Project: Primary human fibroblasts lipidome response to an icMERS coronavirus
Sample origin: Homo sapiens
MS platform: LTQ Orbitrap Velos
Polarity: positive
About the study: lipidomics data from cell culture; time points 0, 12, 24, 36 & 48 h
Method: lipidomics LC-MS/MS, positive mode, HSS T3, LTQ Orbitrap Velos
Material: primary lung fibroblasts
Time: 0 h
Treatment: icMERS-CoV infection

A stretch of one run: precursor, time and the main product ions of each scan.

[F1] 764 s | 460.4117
m/z intensity
348.325 1000
321.312 323
349.321 90
140.054 84
347.405 54
360.239 51

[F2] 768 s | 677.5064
m/z intensity
538.435 1000
565.476 561
474.558 225
645.623 200
572.528 180
643.616 147
630.704 105
556.575 55
426.352 53
539.487 43
362.384 43
564.592 40

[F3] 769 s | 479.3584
m/z intensity
392.292 1000
461.281 189
273.140 113
421.416 88
419.374 74
462.366 43

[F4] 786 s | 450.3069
m/z intensity
392.307 1000
432.496 363
433.529 173
393.216 76
391.327 72
405.328 72
434.501 70
335.313 61
365.227 57
376.398 48
421.232 43

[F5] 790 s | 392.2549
m/z intensity
308.196 1000
307.185 592
374.244 467
306.181 178
170.142 60
207.113 60

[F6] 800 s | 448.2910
m/z intensity
140.143 1000
390.240 218
128.954 110
386.868 103
427.350 100
309.859 98
194.792 93
230.828 89
96.896 87
103.865 85
290.266 83

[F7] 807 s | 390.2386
m/z intensity
306.203 1000
307.148 180
362.252 57

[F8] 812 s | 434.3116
m/z intensity
416.358 1000
417.397 688
323.021 428
426.404 372
374.382 318
349.187 297
376.329 274
389.325 235
399.258 218
321.142 207
371.279 165
388.132 165
322.173 136
323.862 134
350.270 133
404.449 108
360.362 104
325.042 101
289.287 99
287.216 95
313.351 93
249.138 87
398.338 83
377.122 73
318.299 70
361.390 69
238.195 67
329.887 67

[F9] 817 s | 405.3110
m/z intensity
170.106 1000
169.116 477
292.206 146
187.090 128
387.348 123
155.059 53

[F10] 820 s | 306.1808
m/z intensity
223.044 1000
288.221 962
222.139 422
289.224 187
250.237 140
260.252 138
270.341 133
190.120 126
183.195 120
184.125 117
166.166 99
248.036 96
150.143 94
264.235 94
246.244 92
279.121 83
224.088 66
138.952 65
236.286 54
262.196 53
234.195 50
229.189 47
163.080 45
232.091 44
151.157 44
210.195 43

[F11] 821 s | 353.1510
m/z intensity
335.296 1000
295.204 206
307.286 144
317.308 135
297.328 117
279.309 97
293.190 94
271.331 94
231.228 86
251.246 57
122.992 56
308.245 54
233.207 52
171.091 49
137.080 49
213.205 49
263.218 47
239.174 45
192.981 42
299.305 40

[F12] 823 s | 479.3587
m/z intensity
392.254 1000
308.197 546
374.244 307
128.954 121
273.107 99
102.127 74
465.860 53
199.831 53
402.266 52
123.058 50
212.264 49
141.920 47
112.025 46

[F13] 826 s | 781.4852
m/z intensity
390.213 1000
723.473 170
764.677 134
763.773 127
738.609 106
323.802 100
718.319 90
754.027 85
392.324 75
660.349 75
306.206 65
708.213 64
391.431 58
721.350 57
427.498 49
449.113 48
480.260 45
549.373 44
655.311 43
443.260 43
682.882 42
722.634 41

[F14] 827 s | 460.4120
m/z intensity
348.328 1000
321.342 249
349.281 132
140.178 95
443.327 87
442.528 80
347.370 60
376.254 41

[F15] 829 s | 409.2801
m/z intensity
391.279 1000
350.946 248
392.269 187
349.279 187
363.262 122
373.359 106
365.826 99
353.314 83
287.096 73
321.271 65
274.992 64
367.312 63
400.103 62
263.198 61
377.280 60
335.332 54
293.323 54
171.107 51
149.024 50
209.090 48
242.953 46
265.210 45
255.213 43
140.088 41

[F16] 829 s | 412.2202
m/z intensity
355.150 1000
356.158 559
412.220 213
313.152 175
257.090 57
298.080 42

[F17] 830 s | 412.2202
m/z intensity
356.189 1000
355.288 346
369.277 133
395.367 101
394.307 86
313.169 79
357.173 69

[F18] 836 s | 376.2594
m/z intensity
358.290 1000
293.258 432
359.291 248
318.198 177
302.242 164
264.116 148
205.098 133
220.134 122
292.235 105
331.321 103
196.211 100
294.197 93
275.140 80
332.271 77
320.261 72
315.774 60
288.254 54
334.329 52
191.126 51
150.093 50
109.052 49
203.167 45
177.128 44
313.212 43
319.375 41
162.941 41
346.269 41

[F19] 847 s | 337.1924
m/z intensity
319.341 1000
281.148 321
309.314 146
291.240 91
305.375 76
279.178 72
221.168 67
209.210 67
179.228 63
143.133 58
237.037 55
193.225 53
123.102 53
191.208 50
251.276 41

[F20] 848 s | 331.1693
m/z intensity
313.172 1000
295.137 749
275.194 460
271.277 171
272.139 144
303.252 140
252.933 134
287.150 125
255.085 112
273.316 99
191.184 99
149.066 94
285.133 91
163.079 84
314.015 75
286.278 69
130.003 60
247.229 59
243.209 55
257.261 53
233.095 47
259.005 44
209.057 43
207.134 43
235.211 40

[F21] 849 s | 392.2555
m/z intensity
307.184 1000
306.181 312
308.193 307
374.243 177

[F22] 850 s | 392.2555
m/z intensity
374.323 1000
307.238 885
308.199 478
306.258 272
289.213 54
363.297 51

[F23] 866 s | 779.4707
m/z intensity
419.438 1000
689.595 863
366.008 848
577.402 786
770.652 767
654.812 670
712.224 654
734.981 631
344.742 606
495.251 539
762.381 522
699.423 516
499.231 499
413.437 482
741.362 482
753.873 477
761.713 473
750.720 449
674.024 436
599.303 432
576.539 424
694.356 415
721.641 394
662.651 386
718.671 383
717.300 382
743.686 380
656.536 378

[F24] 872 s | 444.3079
m/z intensity
399.303 1000
427.438 711
426.296 219
146.098 134
381.363 131
359.276 123
323.305 114
300.294 95
384.314 84
243.224 78
325.370 77
409.250 71
145.191 60
341.351 54
408.426 47
199.159 46
370.402 43
400.286 42
349.145 41

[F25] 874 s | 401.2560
m/z intensity
199.073 1000
201.077 830
200.076 803
301.168 510
300.165 269
143.010 189
101.096 157
299.160 106
145.014 99
125.000 93
244.106 71
98.984 70
245.103 64
149.023 58
395.338 56
374.237 50
380.929 46
252.768 46

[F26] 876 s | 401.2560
m/z intensity
301.154 1000
300.146 443
299.146 214
199.006 95
201.012 82
200.003 61

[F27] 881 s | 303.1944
m/z intensity
247.194 1000
285.270 812
233.194 297
257.266 261
181.184 240
271.244 203
219.125 193
149.025 153
229.240 134
261.094 124
217.234 103
191.112 97
205.176 87
245.290 80
275.119 73
153.114 72
137.122 64
203.180 63
267.297 62
177.230 50
123.101 49
125.082 47
139.117 47
135.089 46
151.144 45
201.129 44

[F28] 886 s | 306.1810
m/z intensity
306.178 1000
223.036 431
222.075 214
183.139 148
184.135 147
288.235 115
250.042 33
289.166 26
278.120 25
166.122 20

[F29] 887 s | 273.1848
m/z intensity
255.176 1000
217.150 455
231.154 70
151.045 61
149.077 61
203.167 56
215.169 43

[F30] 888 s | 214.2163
m/z intensity
85.090 1000
196.208 675
158.148 648
99.116 562
197.166 425
161.158 185
111.943 172
169.201 169
184.218 148
198.049 121
72.022 94
144.138 90
171.098 68
155.166 61
159.046 44

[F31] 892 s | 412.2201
m/z intensity
355.150 1000
356.158 792
412.220 756
313.152 217
369.214 44

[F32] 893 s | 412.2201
m/z intensity
356.227 1000
355.208 305
369.373 152
313.194 72

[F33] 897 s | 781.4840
m/z intensity
390.333 1000
764.741 370
763.027 235
763.944 205
737.414 168
679.660 162
746.652 139
619.211 114
754.863 113
696.429 111
699.993 110
749.405 104
457.218 102
306.263 90
561.297 84
719.346 84
656.821 74
638.355 72
649.438 65
721.673 57
765.489 55
689.109 50
625.269 49
498.345 45
576.696 44
581.569 43
641.870 41

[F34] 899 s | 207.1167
m/z intensity
129.059 1000
91.041 402
189.204 322
151.130 216
149.142 120
135.101 94
165.110 84
123.140 79
121.121 45
175.114 45
163.201 42

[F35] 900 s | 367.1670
m/z intensity
349.293 1000
309.106 637
311.148 193
307.371 144
331.296 143
321.272 113
239.249 107
350.369 93
245.102 82
340.126 72
249.224 70
279.260 65
209.045 64
293.179 51
323.319 51
149.107 45

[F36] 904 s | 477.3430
m/z intensity
390.247 1000
469.021 161
459.417 112
432.329 59
364.317 50
417.262 45

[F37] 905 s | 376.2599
m/z intensity
376.265 1000
358.314 358
359.303 95
293.181 94
309.225 35
331.320 30
348.391 23
316.234 21
302.194 21
313.098 19
294.091 17
137.163 15
320.246 15

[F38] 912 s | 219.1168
m/z intensity
90.998 1000
141.060 938
201.175 294
163.129 268
149.105 199
135.049 161
177.226 137
191.186 130
178.061 66
137.172 45
107.088 45
109.097 42
176.131 40

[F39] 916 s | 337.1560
m/z intensity
319.243 1000
301.275 140
281.208 106
209.142 87
151.077 66
291.261 57
191.158 57
235.159 46
223.172 42

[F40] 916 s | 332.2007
m/z intensity
128.953 1000
290.249 368
149.059 321
221.990 239
276.112 235
145.029 206

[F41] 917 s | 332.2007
m/z intensity
314.283 1000
315.284 672
219.045 430
297.255 221
286.301 193
287.250 191
274.316 157
259.205 135
189.178 120
269.185 99
193.140 92
248.008 89
272.276 82
246.114 81
270.217 81
288.274 80
183.115 79
255.199 78
108.961 78
277.173 75
195.075 74
205.090 61
244.199 60
242.830 60
273.123 59
149.018 57
260.320 56
210.142 56

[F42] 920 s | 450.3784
m/z intensity
433.291 1000
289.161 158
145.003 100
361.240 44
216.975 43

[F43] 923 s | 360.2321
m/z intensity
342.322 1000
343.212 765
274.938 352
262.247 301
297.224 248
325.230 241
233.170 237
305.220 233
315.300 231
217.111 205
212.070 193
341.326 192
207.181 183
149.062 175
226.276 173
139.060 170
279.323 170
300.211 170
332.279 164
236.968 158
191.148 153
353.662 151
246.224 150
271.338 147
249.181 121
123.103 118
104.968 114
281.301 96

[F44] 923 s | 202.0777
m/z intensity
202.078 1000
142.159 47
173.096 6

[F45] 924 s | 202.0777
m/z intensity
184.160 1000
142.187 718
160.205 364
168.162 175
128.136 147
158.979 123
144.181 119
193.165 81
141.083 59

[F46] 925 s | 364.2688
m/z intensity
326.304 1000
252.181 743
207.088 418
346.277 307
318.223 283
285.728 268
211.039 264
149.060 257
209.794 253
234.231 238
159.841 231
94.074 228
314.024 227
200.917 225
297.910 225
225.935 224
110.069 214

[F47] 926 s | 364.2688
m/z intensity
319.228 1000
263.188 213
346.302 125
318.152 96
347.302 91
326.371 70
308.220 48

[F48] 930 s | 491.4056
m/z intensity
473.353 1000
482.875 444
474.334 333
433.393 248
435.324 232
392.391 228
431.386 200
474.965 158
428.421 127
432.439 122
483.520 120
419.440 111
268.994 81
447.421 67
346.664 67
221.204 67
455.452 66
389.445 63
417.329 61
459.554 59
337.248 48
138.104 46
231.197 43
409.326 42

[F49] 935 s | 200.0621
m/z intensity
182.116 1000
140.101 472
154.120 307
198.188 266
84.005 234
123.162 194
177.149 169
156.167 160
182.932 138
72.004 130
181.059 130
69.998 125
165.183 119
157.930 113
153.175 112
102.095 82
172.045 73

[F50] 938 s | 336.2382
m/z intensity
270.234 1000
206.980 623

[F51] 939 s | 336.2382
m/z intensity
318.275 1000
149.924 156
319.369 150
123.057 138
178.127 96
180.065 86
279.263 63
290.286 59
210.206 57
161.127 55
278.143 55
262.199 55
215.260 45
252.257 44
234.251 40
301.301 40
275.083 40
